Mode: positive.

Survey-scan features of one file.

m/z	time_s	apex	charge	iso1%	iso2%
313.910	813	1.2e1	-	-	-
144.989	813	9.1e0	-	-	-
146.981	813	5.9e0	-	-	-
483.271	813	3.1e1	-	-	-
538.194	813	1.0e1	-	-	-
509.282	814	1.7e1	-	-	-
223.992	814	2.6e1	-	-	-
115.967	814	2.4e1	-	-	-
300.987	814	1.4e1	-	-	-
263.240	814	1.2e1	-	-	-
101.009	814	8.1e0	-	-	-
291.123	814	6.1e0	-	-	-
337.277	815	3.2e1	-	-	-
100.010	815	2.1e1	-	-	-
142.991	815	1.7e1	-	-	-
128.955	815	1.0e1	-	-	-
166.991	815	7.1e0	-	-	-
155.971	815	6.1e0	-	-	-
492.277	815	6.1e0	-	-	-
102.509	815	4.1e0	-	-	-
125.970	815	1.1e1	-	-	-
482.429	815	8.1e0	-	-	-
100.955	815	5.1e0	-	-	-
109.515	815	4.1e0	-	-	-
302.983	816	2.5e1	-	-	-
270.104	816	2.4e1	-	-	-
137.966	816	1.2e1	-	-	-
377.314	816	9.1e0	-	-	-
130.968	816	8.1e0	-	-	-
145.955	817	2.0e1	-	-	-
156.990	817	1.2e1	-	-	-
110.523	817	8.8e0	-	-	-
207.014	817	5.1e0	-	-	-
182.970	817	4.7e1	-	-	-
834.603	817	6.1e0	-	-	-
448.246	818	1.2e1	-	-	-
117.962	818	1.1e1	-	-	-
487.364	818	1.1e1	-	-	-
444.352	818	9.1e0	-	-	-
270.100	818	3.0e1	-	-	-
165.987	818	1.7e1	-	-	-
223.987	819	3.0e1	-	-	-
277.218	819	2.5e1	-	-	-
417.249	819	2.1e1	-	-	-
539.191	819	4.6e1	-	-	-
144.981	819	1.3e1	-	-	-
102.129	819	8.1e0	-	-	-
101.012	819	8.1e0	-	-	-
505.258	820	4.4e1	-	-	-
243.886	820	4.1e1	-	-	-
141.984	820	4.4e1	-	-	-
112.518	820	3.1e1	-	-	-
149.026	820	6.1e0	-	-	-
145.959	821	3.0e1	-	-	-
115.968	821	2.5e1	-	-	-
245.880	821	1.9e1	-	-	-
140.963	821	1.4e1	-	-	-
484.285	821	1.1e1	-	-	-
101.508	821	1.5e1	-	-	-
639.128	821	1.3e1	-	-	-
128.951	821	1.3e1	-	-	-
156.996	821	1.2e1	-	-	-
531.382	821	7.1e0	-	-	-
284.913	822	2.7e1	-	-	-
114.013	822	8.1e0	-	-	-
158.961	823	3.1e1	-	-	-
333.132	823	1.3e1	-	-	-
524.375	824	2.7e1	-	-	-
313.913	824	1.1e1	-	-	-
102.090	824	4.9e0	-	-	-
580.235	824	1.0e1	-	-	-
125.960	824	8.9e0	-	-	-
137.966	825	1.7e1	-	-	-
101.072	825	1.6e1	-	-	-
146.980	825	7.9e0	-	-	-
338.342	825	5.7e0	-	-	-
165.991	825	2.0e1	-	-	-
263.243	825	1.3e1	-	-	-
417.253	826	2.1e1	-	-	-
154.974	826	1.9e1	-	-	-
570.483	826	6.5e0	-	-	-
291.883	826	6.1e0	-	-	-
243.891	826	4.6e1	-	-	-
142.987	826	1.3e1	-	-	-
159.964	826	5.1e0	-	-	-
140.997	827	3.4e1	-	-	-
112.517	827	3.0e1	-	-	-
195.998	827	1.0e1	-	-	-
443.334	827	9.1e0	-	-	-
584.484	827	8.1e0	-	-	-
245.888	827	1.7e1	-	-	-
394.363	827	9.1e0	-	-	-
125.968	827	8.7e0	-	-	-
155.967	828	6.1e0	-	-	-
340.345	828	4.1e0	-	-	-
337.274	828	2.0e1	-	-	-
790.589	828	1.0e1	-	-	-
109.520	828	7.1e0	-	-	-
115.966	829	3.3e1	-	-	-
363.315	829	1.6e1	-	-	-
385.301	829	1.1e1	-	-	-
113.519	829	5.1e0	-	-	-
108.962	829	5.1e0	-	-	-
140.993	830	4.5e1	-	-	-
138.978	830	1.1e1	-	-	-
101.510	830	9.1e0	-	-	-
658.523	830	8.1e0	-	-	-
186.980	830	4.4e1	-	-	-
182.966	830	4.4e1	-	-	-
101.074	830	1.7e1	-	-	-
187.968	830	3.7e0	-	-	-
575.417	831	6.1e0	-	-	-
394.358	831	1.2e1	-	-	-
114.015	832	1.2e1	-	-	-
137.964	832	1.0e1	-	-	-
399.305	832	1.0e1	-	-	-
496.406	832	7.1e0	-	-	-
140.467	832	6.1e0	-	-	-
179.995	832	5.7e0	-	-	-
564.547	832	5.1e0	-	-	-
112.516	833	3.5e1	-	-	-
130.963	833	9.1e0	-	-	-
707.502	833	9.1e0	-	-	-
102.130	833	8.4e0	-	-	-
110.020	834	3.2e1	-	-	-
241.888	834	2.8e1	-	-	-
159.963	834	6.6e0	-	-	-
100.014	834	2.5e1	-	-	-
117.963	834	1.2e1	-	-	-
124.951	834	4.1e0	-	-	-
113.016	835	3.9e1	-	-	-
101.075	835	1.7e1	-	-	-
138.977	835	1.5e1	-	-	-
101.965	835	9.7e0	-	-	-
223.990	835	3.9e1	-	-	-
284.911	835	2.3e1	-	-	-
570.445	835	1.1e1	-	-	-
109.521	835	5.1e0	-	-	-
243.890	837	4.5e1	-	-	-
241.891	837	3.7e1	-	-	-
154.977	837	1.7e1	-	-	-
102.510	837	6.1e0	-	-	-
186.978	837	3.9e1	-	-	-
100.011	837	1.9e1	-	-	-
144.989	838	1.1e1	-	-	-
242.884	838	9.1e0	-	-	-
338.342	838	8.1e0	-	-	-
142.990	838	2.3e1	-	-	-
137.973	838	1.1e1	-	-	-
112.519	839	3.7e1	-	-	-
245.888	839	2.5e1	-	-	-
113.967	839	2.3e1	-	-	-
178.992	839	7.1e0	-	-	-
167.989	839	6.1e0	-	-	-
140.998	839	3.8e1	-	-	-
483.271	839	8.1e0	-	-	-
112.970	839	6.1e0	-	-	-
371.117	839	5.1e0	-	-	-
165.987	840	1.6e1	-	-	-
154.965	840	1.4e1	-	-	-
101.968	840	1.0e1	-	-	-
663.457	840	6.4e0	-	-	-
159.972	841	5.1e0	-	-	-
103.967	841	5.1e0	-	-	-
115.965	841	2.6e1	-	-	-
790.579	841	1.1e1	-	-	-
102.127	841	9.1e0	-	-	-
163.984	841	6.1e0	-	-	-
125.967	842	9.1e0	-	-	-
418.253	842	4.1e0	-	-	-
113.963	843	2.5e1	-	-	-
284.911	843	2.3e1	-	-	-
249.902	843	3.0e0	-	-	-
158.966	843	3.4e1	-	-	-
790.596	843	1.2e1	-	-	-
579.214	844	8.9e0	-	-	-
102.089	844	6.1e0	-	-	-
614.478	845	1.8e1	-	-	-
110.515	845	8.1e0	-	-	-
258.909	845	7.9e0	-	-	-
834.606	845	6.1e0	-	-	-
578.206	845	2.3e1	-	-	-
302.978	845	1.5e1	-	-	-
571.469	845	1.1e1	-	-	-
536.194	846	1.3e1	-	-	-
123.119	846	8.1e0	-	-	-
108.021	846	5.5e0	-	-	-
128.949	846	3.0e0	-	-	-
333.158	846	2.9e1	-	-	-
506.256	846	1.5e1	-	-	-
435.083	846	1.1e1	-	-	-
527.434	846	5.0e0	-	-	-
223.988	847	3.3e1	-	-	-
271.096	847	3.1e1	-	-	-
537.188	847	2.8e1	-	-	-
290.613	847	2.7e1	2	48	-
702.569	847	1.2e1	-	-	-
156.985	847	1.1e1	-	-	-
417.230	847	7.1e0	-	-	-
110.979	847	7.1e0	-	-	-
